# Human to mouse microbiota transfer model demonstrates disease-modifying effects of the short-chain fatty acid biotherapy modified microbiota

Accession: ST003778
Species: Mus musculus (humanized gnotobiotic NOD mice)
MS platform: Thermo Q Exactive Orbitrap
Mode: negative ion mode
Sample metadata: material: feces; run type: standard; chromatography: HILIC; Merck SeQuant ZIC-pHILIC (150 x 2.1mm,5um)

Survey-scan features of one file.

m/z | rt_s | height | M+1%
459.885 | 860 | 3.2e4 | -
372.944 | 860 | 3.1e4 | -
222.903 | 860 | 3.0e4 | -
333.924 | 861 | 7.2e4 | -
350.912 | 861 | 4.7e4 | -
389.914 | 861 | 3.9e4 | -
456.877 | 861 | 3.7e4 | -
408.829 | 861 | 3.3e4 | -
548.818 | 861 | 3.0e4 | -
145.035 | 862 | 1.1e5 | -
512.822 | 862 | 7.0e4 | -
403.893 | 862 | 5.0e4 | -
489.861 | 862 | 4.7e4 | -
201.008 | 862 | 4.6e4 | -
372.859 | 862 | 1.2e5 | -
352.893 | 862 | 8.4e4 | -
439.888 | 862 | 6.8e4 | -
386.905 | 862 | 6.7e4 | -
346.876 | 862 | 6.6e4 | -
207.025 | 862 | 6.5e4 | -
109.041 | 862 | 4.9e4 | -
330.914 | 862 | 4.8e4 | -
356.927 | 862 | 3.6e4 | -
296.885 | 862 | 3.1e4 | -
597.385 | 862 | 3.0e4 | -
490.305 | 863 | 8.3e4 | -
312.989 | 863 | 5.9e4 | -
261.137 | 863 | 5.6e4 | -
614.766 | 863 | 4.4e4 | -
378.853 | 863 | 3.6e4 | -
492.868 | 863 | 3.3e4 | -
574.792 | 863 | 3.2e4 | -
517.802 | 864 | 7.6e4 | -
145.028 | 864 | 7.2e4 | -
283.907 | 864 | 5.5e4 | -
362.367 | 864 | 4.1e4 | -
154.087 | 864 | 3.0e4 | -
238.109 | 864 | 3.0e4 | -
415.846 | 865 | 4.1e4 | -
377.982 | 865 | 3.1e4 | -
